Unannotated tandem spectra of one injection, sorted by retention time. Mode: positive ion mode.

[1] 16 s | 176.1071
m/z	I(rel)
68.055	4
70.070	100
71.074	5
86.064	5
87.048	4
98.065	7
113.076	55
114.060	8
116.075	10
130.102	7
159.081	11

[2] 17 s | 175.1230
m/z	I(rel)
70.071	100
71.056	4
71.074	3
72.085	4
98.065	9
113.076	13
116.075	14
117.082	3
119.023	8
130.102	22
131.020	4
175.123	8

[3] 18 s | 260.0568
m/z	I(rel)
70.070	6
84.085	16
86.101	9
98.988	9
101.013	17
104.111	31
119.024	32
125.005	28
129.008	70
130.008	9
130.092	11
131.004	10
131.024	13
137.032	7
142.038	10
143.023	26
144.107	7
147.019	100
148.018	8
149.017	18
155.023	8
159.019	15
160.050	12
161.034	27
162.999	10
163.034	6
165.026	8
172.047	7
173.033	16
177.028	9
184.078	29
186.066	6
219.038	23
229.046	12
231.088	8
237.049	7

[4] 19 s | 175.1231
m/z	I(rel)
70.071	100
72.086	4
84.964	4
98.066	4
113.075	15
115.092	3
116.075	12
119.023	10
130.102	24
131.023	11
143.026	6
149.033	3
158.095	4
175.124	5

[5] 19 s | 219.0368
m/z	I(rel)
72.086	4
83.004	4
84.086	8
101.013	61
102.014	5
103.010	8
105.008	9
111.007	6
113.013	16
119.024	100
120.025	7
121.021	10
123.013	4
129.008	64
130.011	6
131.023	40
137.034	35
139.031	4
141.007	4
143.023	23
147.018	99
148.020	9
149.019	13
149.032	19
150.039	4
153.016	3
155.024	9
159.018	9
161.033	31
162.040	4
162.998	9
165.029	10
173.034	12
177.029	6
189.039	11
195.041	4

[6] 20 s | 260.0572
m/z	I(rel)
84.085	22
84.964	6
86.102	19
101.012	19
104.111	6
119.023	27
120.027	7
125.005	10
129.008	55
129.106	10
130.010	7
130.053	9
130.090	18
131.010	8
131.023	12
137.050	6
142.039	6
143.025	21
147.018	100
147.118	8
148.020	11
149.016	10
152.037	6
155.024	8
159.018	24
160.051	5
161.035	35
173.034	21
177.031	10
184.075	10
189.060	7
190.993	15
211.037	6
219.038	17
229.044	18
237.051	7

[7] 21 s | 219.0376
m/z	I(rel)
83.003	6
84.086	9
101.013	61
102.014	5
103.012	4
105.007	6
111.008	6
113.013	15
116.075	5
119.024	86
120.024	12
121.021	10
129.008	64
130.010	6
131.024	29
132.026	4
133.021	5
137.034	29
138.034	4
139.032	5
143.024	30
147.018	100
148.020	11
149.018	13
149.033	16
153.016	4
155.024	9
159.018	9
161.034	26
162.999	6
165.029	9
171.025	6
173.034	10
177.028	7
189.040	14
219.036	4

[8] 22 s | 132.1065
m/z	I(rel)
69.075	17
70.071	7
84.086	28
86.101	100
87.106	10
88.997	4
112.025	3

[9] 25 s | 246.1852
m/z	I(rel)
70.071	15
72.086	20
84.050	24
84.086	88
85.089	4
86.103	20
101.013	11
102.059	4
110.075	5
112.055	100
116.075	23
118.091	5
119.023	12
129.009	8
129.108	12
130.054	15
130.091	27
131.024	4
131.062	6
132.108	6
137.032	6
143.024	8
147.017	11
147.118	20
161.033	13
162.999	4
168.106	6
177.031	12
182.124	5
186.118	17
189.034	5
191.094	5
193.001	4
195.043	14
200.135	8
213.050	12

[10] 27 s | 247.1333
m/z	I(rel)
70.071	17
72.086	45
84.050	56
84.086	72
86.102	100
87.037	12
101.013	13
102.060	13
116.076	87
118.089	9
119.023	24
129.007	30
129.107	28
130.052	13
130.090	43
131.024	11
131.062	31
132.106	14
136.081	10
137.036	11
137.050	12
143.024	27
147.019	43
147.118	10
148.065	14
149.035	9
161.034	21
173.035	11
177.031	12
182.127	8
183.121	11
186.117	38
195.040	18
200.133	28
213.051	14
230.143	10

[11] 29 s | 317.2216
m/z	I(rel)
70.071	4
72.086	6
84.086	32
86.102	50
87.105	3
104.111	5
110.076	12
119.054	6
123.049	10
129.107	28
130.055	6
130.091	42
132.109	3
136.080	39
137.050	100
137.084	6
138.053	10
141.109	3
143.122	73
144.127	4
147.047	3
147.083	4
147.117	45
165.060	15
166.064	5
171.118	4
182.086	18
184.068	15
186.127	3
187.113	5
189.127	4
204.138	21
260.200	5
317.222	8

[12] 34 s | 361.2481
m/z	I(rel)
70.069	8
72.086	9
84.086	22
86.102	42
101.076	9
102.060	9
116.075	9
118.092	5
119.052	8
127.091	6
129.107	26
130.091	53
134.049	6
136.079	33
141.106	8
142.127	11
143.122	13
147.048	5
147.117	51
157.138	15
158.094	6
165.060	20
169.141	5
171.082	5
175.123	16
182.086	16
185.170	8
186.128	8
187.113	6
187.148	100
188.152	11
215.141	8
245.079	7
260.202	9
359.248	6
361.247	12

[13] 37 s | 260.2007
m/z	I(rel)
72.086	10
84.050	8
84.086	100
85.089	4
86.101	35
87.036	7
112.054	6
114.059	3
116.075	3
125.003	3
126.069	6
128.033	4
128.112	5
129.007	6
129.107	14
130.054	13
130.091	25
131.062	11
132.107	3
143.025	3
143.122	6
147.018	7
147.118	12
182.123	9
195.118	4
197.171	3
200.132	35
228.126	4
229.046	4
243.174	6
246.135	5
254.058	5
260.198	4

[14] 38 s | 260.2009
m/z	I(rel)
70.071	4
72.087	6
84.049	9
84.086	100
85.089	5
86.102	34
87.036	4
102.060	4
110.074	3
126.068	5
128.112	4
129.106	9
130.053	7
130.090	15
131.063	6
143.122	4
147.019	3
147.118	8
148.066	4
182.121	7
200.132	28
228.127	6
243.174	7

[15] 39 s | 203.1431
m/z	I(rel)
69.073	7
70.072	17
84.085	70
84.964	6
86.101	100
91.059	19
98.980	8
116.075	5
119.053	9
120.084	6
128.990	6
129.106	9
130.068	6
130.092	30
136.081	26
138.061	7
139.134	6
146.999	5
156.980	7
157.014	7
166.128	7
174.989	7
175.122	6
184.972	6
195.034	5

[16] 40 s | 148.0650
m/z	I(rel)
61.017	5
84.049	86
84.086	100
85.032	4
85.054	6
85.091	9
91.058	4
95.053	4
100.121	5
102.057	5
103.059	11
105.048	4
120.085	8
129.049	5
130.090	5

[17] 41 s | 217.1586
m/z	I(rel)
70.071	22
72.087	100
73.089	8
74.065	11
84.050	13
84.086	83
86.102	28
88.118	8
98.982	11
101.013	7
110.076	27
116.075	63
119.024	22
129.009	13
129.107	17
130.090	40
131.007	5
131.025	5
131.093	6
143.024	6
147.017	14
147.116	8
174.993	5
189.013	7

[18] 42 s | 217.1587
m/z	I(rel)
70.071	18
72.086	100
84.049	6
84.086	34
84.965	5
85.089	5
86.101	16
98.981	4
110.076	4
116.076	54
117.078	5
118.093	6
119.025	4
129.107	4
130.090	19
131.008	4
143.024	4
147.119	8
161.035	4
173.031	3
193.008	5

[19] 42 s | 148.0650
m/z	I(rel)
77.044	10
84.050	72
84.086	100
85.091	8
91.059	6
93.072	8
102.057	7
103.060	35
105.049	21
120.086	5

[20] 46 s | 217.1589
m/z	I(rel)
70.071	22
72.086	100
73.089	7
84.086	12
86.101	22
91.058	3
110.076	5
116.075	55
117.081	3
118.091	8
130.091	7
132.106	4

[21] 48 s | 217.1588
m/z	I(rel)
70.071	21
72.086	100
73.090	4
84.086	12
86.102	14
110.074	4
116.075	49
130.092	4
132.107	6

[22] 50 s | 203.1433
m/z	I(rel)
70.071	5
72.086	5
84.049	5
84.086	17
86.101	100
87.105	7
103.060	14
110.076	10
116.077	4
120.085	17
129.107	5
130.091	5
132.108	23
140.112	4
146.065	3
174.988	11
175.122	6

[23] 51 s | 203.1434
m/z	I(rel)
69.079	4
84.086	17
86.102	100
98.102	3
103.058	4
110.075	7
116.076	3
120.085	10
130.089	5
132.108	26
138.058	3
138.967	4
158.122	9
174.992	9
184.976	5

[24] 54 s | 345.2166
m/z	I(rel)
70.072	14
72.086	53
84.047	9
84.085	17
86.102	100
102.060	7
110.077	15
116.075	10
120.085	30
129.107	41
130.055	16
130.091	12
133.065	45
140.075	11
141.106	12
142.128	14
143.123	16
144.105	10
147.115	10
148.066	29
155.122	15
159.083	8
166.091	18
169.138	9
171.156	49
172.154	8
173.131	22
183.155	10
184.112	8
185.169	47
187.148	40
200.142	9
217.087	7
229.123	9
245.084	9
247.132	12

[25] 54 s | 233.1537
m/z	I(rel)
69.074	4
70.070	5
72.086	5
74.065	66
84.047	4
84.069	3
84.084	6
84.963	7
86.101	100
87.104	4
98.980	6
101.076	5
103.059	4
107.054	5
110.077	14
112.080	4
116.076	4
120.085	17
124.119	4
129.108	5
130.090	10
132.106	39
136.081	4
142.126	16
143.124	4
147.118	4
156.082	5
158.931	5
169.141	5
187.148	6
203.938	3
216.948	4

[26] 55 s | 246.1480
m/z	I(rel)
69.077	5
70.071	12
72.086	18
84.049	18
84.086	36
85.042	11
86.102	100
87.034	6
87.061	8
96.085	8
98.028	11
102.059	5
110.029	50
110.076	13
110.101	5
113.112	45
116.076	9
120.084	18
124.045	17
129.107	19
130.090	36
141.107	76
143.122	54
144.108	5
147.118	10
155.122	6
158.097	11
166.092	31
167.095	8
175.124	7
176.041	6
187.114	5
194.055	5
200.130	10
201.129	6
212.095	9

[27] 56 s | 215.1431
m/z	I(rel)
70.071	34
72.086	36
84.086	10
84.964	5
86.100	5
110.077	6
116.075	100
117.079	4
130.090	4

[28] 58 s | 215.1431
m/z	I(rel)
70.070	41
72.086	47
84.085	7
84.965	6
86.102	8
110.077	5
116.075	100
117.079	4
130.091	8

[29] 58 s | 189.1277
m/z	I(rel)
69.075	7
84.086	11
86.102	100
132.107	12

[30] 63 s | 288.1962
m/z	I(rel)
69.076	4
70.071	12
72.087	100
73.089	6
84.051	8
84.084	8
86.102	84
102.059	4
110.077	11
112.090	4
116.074	5
120.070	6
128.112	4
129.107	9
130.058	4
130.090	7
141.105	5
143.123	46
147.117	5
155.086	4
159.081	4
171.153	47
172.156	4
173.094	4
173.133	24
175.123	6
181.103	4
183.156	4
184.977	4
185.169	4
187.149	13
189.128	22
199.150	7
201.043	4
215.144	12
263.909	12

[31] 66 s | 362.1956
m/z	I(rel)
72.086	13
74.066	13
84.049	6
86.101	69
101.075	16
110.075	21
122.076	6
129.109	16
130.053	24
130.092	6
131.059	8
132.107	6
134.050	8
141.074	8
142.126	25
143.122	23
147.082	15
147.116	13
148.065	18
155.084	7
155.121	7
166.091	9
169.138	9
173.131	6
181.103	6
186.173	9
187.148	100
188.151	12
196.147	10
197.131	13
212.064	9
212.095	10
213.097	8
215.143	9
247.120	6
249.112	10

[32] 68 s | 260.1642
m/z	I(rel)
70.071	3
83.066	22
84.049	71
84.086	18
85.054	4
86.101	100
87.104	4
101.075	8
102.060	8
110.075	7
129.069	3
129.106	5
130.091	11
132.106	25
136.080	4
143.122	30
146.014	3
147.117	8
196.148	4
197.134	20
198.128	4
198.933	3
212.924	4
234.955	17
235.953	3
242.154	16
248.949	4
252.964	6

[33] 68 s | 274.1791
m/z	I(rel)
70.070	9
84.086	15
86.101	91
87.104	6
99.060	5
102.059	4
103.057	5
110.076	13
116.075	8
120.085	9
128.006	6
129.106	13
130.091	11
132.106	16
136.079	9
142.055	4
143.123	6
145.066	4
146.019	5
153.070	5
155.124	9
157.112	4
157.138	40
158.138	5
173.132	7
175.125	7
178.062	5
198.936	11
203.142	7
216.945	23
218.072	6
234.955	100
235.953	4
236.954	4
252.965	27
253.962	4

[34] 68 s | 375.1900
m/z	I(rel)
84.086	13
86.101	100
87.105	7
98.028	6
101.076	9
102.058	19
110.075	12
112.090	7
120.088	6
129.107	40
130.055	14
130.090	49
132.107	14
134.049	6
138.098	8
141.069	11
141.106	24
143.122	30
147.118	51
148.063	22
155.124	25
157.140	11
166.088	11
171.117	10
173.132	18
183.116	20
187.075	14
189.126	10
199.185	25
200.142	26
201.124	17
203.106	8
229.102	7
260.201	17
265.087	6
354.882	13

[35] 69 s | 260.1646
m/z	I(rel)
69.075	3
70.071	6
83.066	15
84.049	100
84.085	25
85.053	6
86.102	99
87.106	5
102.060	15
110.077	11
114.060	5
116.077	4
120.085	8
128.008	6
129.072	4
129.107	7
130.091	16
132.107	24
143.122	41
147.084	3
147.117	8
152.112	4
164.024	4
175.124	3
196.151	5
197.133	19
198.935	4
212.925	3
216.947	8
234.956	35
236.956	5
242.153	13
243.136	5
248.946	6
252.964	5
254.967	3

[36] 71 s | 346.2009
m/z	I(rel)
70.072	13
72.087	21
84.048	7
84.085	12
86.101	100
87.060	6
102.062	7
110.077	18
129.106	13
130.055	8
130.090	6
138.098	9
143.123	8
147.118	7
148.063	9
150.094	13
152.112	6
155.122	11
156.086	6
156.106	5
168.107	10
173.133	35
181.105	8
183.118	11
185.170	23
186.117	41
201.127	11
204.120	6
209.094	7
213.164	6
215.144	6
217.088	8
245.116	6
276.076	6
293.159	6
295.166	7

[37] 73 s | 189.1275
m/z	I(rel)
69.076	8
84.086	55
86.101	100
103.057	6
130.090	26
132.105	13
143.123	7
146.063	8
147.118	6
176.985	5

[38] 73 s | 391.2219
m/z	I(rel)
74.068	14
84.050	13
84.086	12
85.036	7
86.101	69
102.059	33
120.084	18
129.106	18
130.054	15
130.091	22
136.080	19
142.125	12
147.117	11
148.065	47
149.026	10
157.139	22
159.081	19
159.104	11
166.089	8
169.139	13
170.123	8
173.097	9
176.029	12
177.090	12
187.077	11
187.148	100
189.129	8
196.147	13
199.147	7
201.090	10
214.159	7
215.142	40
219.137	7
241.087	30
246.032	7
259.096	32

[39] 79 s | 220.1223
m/z	I(rel)
70.034	8
70.071	7
84.050	7
84.086	15
84.965	14
85.071	6
86.100	10
90.060	18
91.059	9
93.075	8
95.056	7
96.089	5
98.028	17
103.059	31
110.076	8
112.091	7
113.065	11
115.063	6
120.085	100
121.089	6
124.080	30
128.047	5
130.070	6
132.084	6
134.085	6
136.079	9
137.045	6
140.006	6
142.091	14
146.065	7
159.093	6
162.060	6
184.100	9
185.087	8
202.110	8

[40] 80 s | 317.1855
m/z	I(rel)
70.070	9
72.086	15
84.051	17
84.084	8
86.102	100
87.061	8
88.045	8
102.059	7
110.074	9
116.076	11
124.044	35
129.070	13
129.107	16
130.091	16
132.105	14
136.079	7
141.070	23
141.106	9
143.123	20
145.065	16
152.039	19
153.057	9
155.123	10
166.090	7
169.064	12
170.050	36
183.116	14
185.168	14
187.076	23
197.133	16
200.144	12
201.128	9
215.142	17
217.122	14
242.149	7
243.137	8

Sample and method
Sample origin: Mus musculus
Acquired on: impact
Latitude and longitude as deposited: 32.84 N, 117.26 W
Extract: 50% methanol
Infection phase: post
Material: feces
Method: LC-MS C18 positive ESI, maXis Impact
Treatment: Trypanosoma cruzi infection (CL+Luc)
Time: day 17 post-infection
Health: Chagas disease (infected)
Tags: Chagas, fecal, Trypanosoma cruzi
